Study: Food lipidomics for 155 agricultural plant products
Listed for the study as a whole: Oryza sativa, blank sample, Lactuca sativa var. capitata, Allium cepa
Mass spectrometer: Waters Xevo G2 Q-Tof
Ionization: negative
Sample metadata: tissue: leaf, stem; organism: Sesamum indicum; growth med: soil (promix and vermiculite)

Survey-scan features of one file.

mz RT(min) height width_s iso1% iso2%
160.841 2.06 4.7e2 1 - -
109.040 2.07 5.4e2 6 - -
133.014 2.07 2.3e2 1 - -
144.882 2.07 3.3e2 2 - -
199.807 2.07 2.6e2 2 - -
744.440 2.08 5.8e2 2 - -
762.441 2.08 1.5e2 2 - -
303.936 2.08 1.2e2 2 - -
415.294 2.08 2.5e2 1 - -
299.865 2.08 2.4e2 2 - -
134.034 2.08 1.6e2 2 - -
477.104 2.08 1.6e2 2 - -
159.979 2.08 1.4e2 2 - -
322.714 2.08 4.1e2 4 - -
842.463 2.08 3.1e2 2 - -
916.498 2.08 2.7e2 2 - -
182.838 2.08 1.4e2 3 - -
559.224 2.09 2.2e2 2 - -
811.494 2.09 1.8e2 1 - -
745.463 2.09 1.5e2 2 - -
195.807 2.09 6.7e2 3 - -
144.921 2.09 3.6e2 3 - -
162.838 2.09 2.9e2 2 - -
915.500 2.09 2.5e2 1 - -
522.296 2.09 2.3e2 4 - -
781.442 2.09 2.2e2 2 - -
655.218 2.09 2.1e2 3 - -
299.198 2.09 2.0e2 4 - -
586.160 2.09 1.7e2 4 - -
411.288 2.09 1.6e2 2 - -
320.710 2.10 3.0e2 2 - -
118.921 2.10 2.3e2 2 - -
762.458 2.10 2.1e2 4 - -
324.720 2.11 2.9e2 1 - -
647.395 2.11 6.0e2 1 - -
617.390 2.11 5.4e2 2 - -
745.442 2.11 1.9e2 1 - -
744.453 2.11 4.8e2 3 - -
810.492 2.11 4.6e2 2 - -
678.127 2.11 4.5e2 3 35 -
1167.512 2.11 3.3e2 4 - -
412.275 2.11 3.1e2 2 - -
471.299 2.11 3.0e2 2 - -
177.905 2.12 1.8e2 2 - -
279.907 2.12 1.5e2 2 - -
842.485 2.12 2.8e2 3 - -
584.166 2.12 2.1e2 2 - -
615.211 2.13 4.1e2 3 - -
616.213 2.13 2.7e2 2 - -
622.192 2.13 2.0e2 2 - -
257.817 2.13 1.5e2 3 - -
1119.515 2.13 6.4e2 5 - -
559.757 2.13 4.6e2 2 - -
674.402 2.13 4.4e2 1 - -
109.042 2.13 4.3e2 3 - -
676.131 2.13 4.1e2 3 - -
144.924 2.13 3.1e2 2 - -
769.435 2.14 4.6e2 2 - -
770.449 2.14 1.9e2 3 - -
221.837 2.14 3.3e2 4 - -
144.881 2.14 2.8e2 6 - -
578.188 2.14 1.4e2 2 - -
656.398 2.14 6.9e2 4 - -
552.237 2.14 2.2e2 2 - -
819.478 2.14 1.3e2 2 - -
1119.491 2.15 5.8e2 5 - -
686.400 2.15 5.0e2 1 - -
199.805 2.15 2.5e2 1 - -
868.512 2.15 2.1e2 4 49 -
663.442 2.15 1.8e2 2 - -
153.870 2.15 1.3e2 3 - -
617.386 2.15 5.1e2 4 - -
559.239 2.15 5.1e2 3 - -
657.392 2.15 2.4e2 3 - -
841.481 2.15 1.9e2 3 - -
148.050 2.15 1.2e2 3 - -
439.307 2.16 2.9e2 2 - -
869.469 2.16 2.7e2 5 - -
821.506 2.16 2.4e2 3 - -
865.461 2.17 4.8e2 4 - -
822.504 2.17 2.8e2 3 - -
1122.522 2.17 2.5e2 6 - -
803.487 2.17 3.6e2 3 - -
1166.507 2.18 5.9e2 5 - -
1135.497 2.18 3.8e2 2 - -
199.943 2.18 2.1e2 2 - -
600.346 2.19 5.4e2 4 - -
559.263 2.19 1.3e2 3 - -
740.431 2.20 2.2e2 2 - -
225.798 2.20 1.4e2 4 - -
116.925 2.21 1.7e2 3 - -
111.011 2.21 3.5e2 1 - -
784.471 2.21 3.4e2 3 - -
1062.511 2.21 3.4e2 2 - -
144.877 2.21 2.1e2 4 - -
160.841 2.21 1.8e2 4 - -
1061.475 2.23 2.9e2 5 - -
221.843 2.23 3.5e2 3 - -
566.314 2.23 2.2e2 2 - -
134.037 2.23 2.1e2 5 - -
1121.512 2.24 4.7e2 8 - -
322.714 2.24 4.0e2 8 - -
199.809 2.24 3.7e2 3 - -
426.317 2.24 3.4e2 4 - -
1092.529 2.24 1.3e2 3 - -
748.481 2.24 6.7e2 4 - -
195.813 2.24 5.0e2 2 - -
769.368 2.24 2.3e2 5 - -
570.233 2.24 2.3e2 3 - -
162.837 2.24 1.7e2 3 - -
160.844 2.24 1.7e2 2 - -
437.296 2.25 6.0e2 3 28 -
599.275 2.25 3.3e2 1 - -
121.040 2.25 2.7e2 3 - -
1066.691 2.25 2.5e2 4 - -
1025.594 2.25 2.2e2 1 - -
604.307 2.25 1.8e2 1 - -
142.886 2.25 1.6e2 2 - -
219.845 2.25 3.7e2 5 - -
199.805 2.25 4.6e2 5 - -
603.230 2.25 4.3e2 2 - -
159.977 2.25 3.4e2 4 - -
1057.527 2.25 2.4e2 2 - -
133.013 2.25 2.0e2 4 - -
620.202 2.26 6.6e2 2 - -
786.475 2.26 1.8e2 3 - -
1093.524 2.26 1.5e2 1 - -
1057.552 2.26 1.4e2 2 - -
398.306 2.26 1.2e2 3 - -
629.177 2.26 3.0e2 2 - -
320.718 2.27 3.8e2 4 - -
1026.617 2.27 3.4e2 2 - -
438.291 2.27 1.9e2 3 - -
643.189 2.27 1.9e2 2 - -
111.008 2.27 4.0e2 12 - -
116.928 2.27 2.6e2 3 - -
741.450 2.27 2.2e2 2 - -
584.229 2.28 6.8e2 4 - -
666.141 2.28 5.9e2 8 - -
748.470 2.28 5.2e2 1 - -
814.518 2.28 4.3e2 2 - -
746.459 2.28 3.6e2 1 - -
1122.511 2.28 3.5e2 3 - -
715.298 2.28 3.2e2 1 - -
221.846 2.28 2.5e2 2 - -
586.234 2.28 1.7e2 2 - -
144.880 2.28 2.7e2 3 - -
299.201 2.28 1.8e2 2 - -
620.211 2.29 5.9e2 7 - -
662.428 2.29 4.4e2 2 32 -
120.059 2.29 1.8e2 4 - -
106.038 2.29 1.2e2 1 - -
627.357 2.29 2.1e2 1 - -
856.505 2.29 2.1e2 2 - -
761.411 2.29 2.0e2 3 - -
1162.731 2.30 3.8e2 3 - -
101.933 2.30 3.9e2 2 - -
622.198 2.30 2.9e2 3 - -
139.008 2.30 2.5e2 5 - -
556.237 2.31 5.6e2 4 - -
717.291 2.31 2.4e2 7 - -
667.155 2.31 2.3e2 1 - -
844.521 2.31 1.9e2 3 - -
746.461 2.31 4.5e2 7 56 -
764.467 2.31 3.9e2 4 - -
1092.489 2.31 2.2e2 7 - -
627.347 2.31 2.1e2 5 - -
127.001 2.31 2.0e2 3 - -
756.441 2.31 1.7e2 5 - -
620.200 2.32 6.0e2 7 - -
1025.611 2.32 5.0e2 5 - -
1057.534 2.32 4.1e2 3 - -
1163.739 2.32 2.8e2 6 - -
111.007 2.34 6.8e2 7 - -
324.719 2.34 4.9e2 3 - -
322.712 2.34 4.2e2 6 - -
630.235 2.34 4.0e2 7 - -
765.458 2.34 3.0e2 4 - -
1093.512 2.34 1.8e2 4 - -
746.253 2.35 6.5e2 7 - -
1025.596 2.35 6.2e2 7 - -
420.312 2.35 3.8e2 5 - -
689.431 2.35 3.2e2 6 - -
1088.579 2.35 2.5e2 5 - -
557.242 2.35 2.4e2 6 - -
979.632 2.36 5.6e2 5 - -
1027.602 2.36 3.3e2 6 - -
754.435 2.36 2.8e2 5 - -
599.191 2.36 2.3e2 7 - -
599.282 2.38 6.8e2 7 - -
663.158 2.38 6.0e2 11 - -
1056.534 2.38 5.2e2 7 - -
644.224 2.38 2.8e2 7 - -
757.421 2.38 1.6e2 4 - -
603.234 2.39 6.4e2 4 - -
398.300 2.39 4.1e2 7 - -
1007.637 2.39 3.7e2 5 - -
667.144 2.39 3.4e2 5 - -
320.719 2.39 3.1e2 7 - -
870.517 2.41 5.4e2 7 - -
766.461 2.41 4.2e2 4 - -
746.241 2.41 4.2e2 7 - -
847.485 2.41 1.8e2 5 - -
187.941 2.41 1.3e2 7 - -
628.181 2.41 4.9e2 6 - -
130.042 2.41 2.5e2 2 - -
610.382 2.41 2.1e2 3 - -
766.443 2.42 5.0e2 4 - -
623.223 2.42 2.6e2 2 - -
136.054 2.42 1.6e2 6 - -
221.841 2.43 5.0e2 4 - -
192.019 2.43 3.6e2 2 - -
197.807 2.43 7.0e2 7 - -
278.213 2.43 4.3e2 1 - -
635.384 2.43 3.4e2 3 - -
180.836 2.44 5.6e2 2 - -
286.756 2.44 1.5e2 1 - -
146.039 2.44 4.4e2 2 - -
718.453 2.44 3.8e2 2 - -
413.292 2.44 2.5e2 1 - -
121.040 2.44 2.3e2 2 - -
134.033 2.44 1.4e2 2 - -
195.812 2.45 6.5e2 6 - -
144.923 2.45 2.7e2 7 - -
133.016 2.45 3.1e2 3 - -
124.052 2.46 2.2e2 11 - -
101.931 2.46 2.3e2 4 - -
659.401 2.46 2.2e2 1 - -
160.841 2.46 1.6e2 12 - -
123.053 2.46 1.4e2 2 - -
107.023 2.47 2.1e2 8 - -
101.935 2.47 2.0e2 9 - -
159.977 2.47 1.7e2 1 - -
863.492 2.47 1.4e2 2 - -
847.486 2.48 4.5e2 9 34 -
664.218 2.48 3.4e2 9 - -
663.227 2.48 2.3e2 10 - -
672.244 2.48 1.8e2 11 - -
628.344 2.48 1.8e2 11 - -
109.043 2.50 4.7e2 9 - -
788.248 2.50 4.6e2 6 - -
686.185 2.50 2.5e2 10 - -
811.355 2.50 1.9e2 8 - -
1186.563 2.53 6.0e2 10 - -
320.721 2.53 5.4e2 10 - -
1172.573 2.53 3.3e2 8 - -
299.208 2.53 3.2e2 12 - -
1187.546 2.53 2.9e2 10 - -
365.268 2.53 1.9e2 8 - -
730.256 2.57 4.2e2 10 - -
688.231 2.57 4.1e2 10 - -
324.718 2.57 2.7e2 10 - -
322.710 2.60 4.1e2 10 - -
142.880 2.60 2.8e2 10 - -
183.945 2.63 1.5e2 9 - -
821.506 2.63 3.8e2 6 - -
401.294 2.63 3.5e2 6 - -
694.458 2.63 3.5e2 3 - -
787.498 2.63 2.2e2 4 - -
106.038 2.63 1.9e2 11 - -
195.809 2.64 5.8e2 1 - -
221.844 2.64 3.1e2 3 - -
730.185 2.64 3.0e2 1 - -
144.876 2.64 2.3e2 6 - -
882.457 2.64 2.1e2 3 - -
854.475 2.64 1.5e2 5 - -
884.398 2.65 3.3e2 1 - -
257.817 2.65 2.6e2 2 - -
107.026 2.65 2.2e2 1 - -
465.326 2.65 1.5e2 2 - -
144.921 2.65 1.8e2 5 - -
159.974 2.65 1.5e2 2 - -
499.331 2.66 3.4e2 2 - -
805.512 2.66 3.4e2 4 - -
142.884 2.66 2.0e2 3 - -
195.811 2.67 7.0e2 10 - -
692.170 2.67 2.1e2 3 - -
659.259 2.67 5.1e2 3 - -
485.353 2.68 4.8e2 3 - -
320.717 2.68 4.5e2 6 - -
280.232 2.68 2.2e2 2 - -
676.235 2.69 4.6e2 3 - -
872.514 2.69 2.2e2 2 - -
715.442 2.69 2.0e2 3 - -
101.935 2.69 4.9e2 2 - -
322.718 2.69 4.3e2 4 - -
217.073 2.69 4.3e2 5 - -
796.463 2.69 2.6e2 2 - -
1110.658 2.69 1.2e2 6 - -
338.275 2.70 3.7e2 3 - -
199.805 2.70 3.6e2 6 - -
1089.694 2.70 2.1e2 1 - -
593.349 2.70 1.9e2 2 - -
318.719 2.70 1.3e2 4 - -
1004.544 2.70 1.2e2 3 - -
1137.654 2.70 3.0e2 2 - -
677.228 2.70 2.7e2 2 - -
802.277 2.70 2.6e2 2 - -
581.333 2.70 2.1e2 2 - -
805.501 2.70 1.7e2 1 - -
989.554 2.70 1.6e2 1 - -
630.257 2.70 2.1e2 2 - -
621.334 2.71 6.7e2 4 - -
769.474 2.71 3.4e2 2 - -
1509.889 2.71 2.8e2 4 - -
1013.569 2.71 5.0e2 2 - -
780.180 2.71 4.3e2 3 - -
802.255 2.71 2.7e2 2 - -
144.056 2.71 1.6e2 3 - -
721.187 2.72 6.5e2 2 - -
731.453 2.72 3.6e2 2 - -
949.558 2.72 3.5e2 5 47 -
952.579 2.72 3.0e2 4 - -
850.514 2.72 2.5e2 1 - -
999.605 2.72 2.4e2 1 - -
142.882 2.72 2.3e2 3 - -
646.419 2.72 3.5e2 2 - -
221.844 2.72 3.1e2 3 - -
1030.551 2.72 2.6e2 2 - -
1117.656 2.72 2.2e2 2 - -
107.025 2.72 1.4e2 4 - -
1014.574 2.72 5.9e2 3 - -
645.432 2.72 4.3e2 3 - -
1015.557 2.72 2.3e2 3 - -
1003.544 2.73 3.1e2 4 - -
148.051 2.73 2.0e2 3 - -
988.548 2.73 1.9e2 3 - -
1112.556 2.73 1.6e2 2 - -
951.577 2.74 6.5e2 4 - -
732.467 2.74 2.1e2 2 - -
996.557 2.74 1.7e2 2 - -
691.171 2.74 1.3e2 2 - -
999.587 2.74 3.0e2 1 - -
693.184 2.74 2.3e2 2 - -
989.560 2.74 2.0e2 1 - -
950.536 2.74 1.6e2 2 - -
723.177 2.74 1.4e2 3 - -
586.252 2.74 1.4e2 1 - -
322.714 2.75 5.6e2 2 - -
1059.692 2.75 5.2e2 3 - -
337.277 2.75 5.1e2 3 - -
475.328 2.75 4.7e2 1 - -
529.336 2.75 3.7e2 2 - -
831.492 2.75 6.4e2 2 - -
690.180 2.75 4.6e2 3 - -
454.323 2.75 3.8e2 3 - -
752.455 2.75 2.8e2 2 - -
139.005 2.75 1.2e2 2 - -
1087.672 2.75 6.9e2 3 77 -
219.841 2.76 5.2e2 1 - -
850.527 2.76 3.3e2 2 - -
182.836 2.76 1.3e2 2 - -
1060.679 2.76 3.2e2 1 - -
557.330 2.77 5.5e2 2 - -
721.174 2.77 4.9e2 3 - -
593.331 2.77 4.6e2 3 - -
134.036 2.77 2.9e2 2 - -
822.532 2.77 2.8e2 3 - -
162.838 2.77 2.6e2 4 - -
621.335 2.78 3.3e2 3 - -
121.040 2.78 2.4e2 2 - -
144.882 2.78 1.5e2 6 - -
896.473 2.78 1.5e2 3 - -
109.040 2.79 5.7e2 4 - -
832.500 2.79 5.5e2 4 - -
838.508 2.79 4.2e2 3 - -
850.510 2.79 2.2e2 3 - -
822.518 2.79 2.2e2 3 - -
1005.407 2.79 1.3e2 2 - -
887.550 2.80 5.4e2 5 - -
757.467 2.80 3.0e2 3 - -
182.840 2.80 1.8e2 3 - -
159.974 2.80 1.7e2 2 - -
144.926 2.80 1.4e2 5 - -
123.055 2.82 3.2e2 2 - -
227.794 2.82 1.6e2 4 - -
861.421 2.82 1.2e2 2 - -
133.015 2.82 1.2e2 5 - -
838.531 2.82 3.9e2 2 77 -
255.237 2.82 1.5e2 3 - -
829.480 2.83 3.4e2 1 - -
875.534 2.83 3.0e2 1 - -
134.032 2.83 2.8e2 3 - -
853.524 2.83 1.9e2 2 - -
299.203 2.84 1.9e2 2 - -
874.543 2.84 4.0e2 3 - -
849.513 2.85 1.5e2 3 - -
219.847 2.85 5.6e2 5 - -
774.495 2.85 5.5e2 2 - -
664.463 2.85 5.2e2 2 - -
109.042 2.85 4.3e2 3 - -
221.842 2.85 3.7e2 3 - -
745.464 2.85 3.0e2 2 - -
107.024 2.85 2.2e2 2 - -
835.532 2.85 2.0e2 3 - -
111.004 2.86 3.8e2 2 - -
838.523 2.86 6.1e2 5 - -
692.442 2.86 1.2e2 1 - -
787.493 2.87 5.0e2 2 - -
160.842 2.87 1.8e2 3 - -
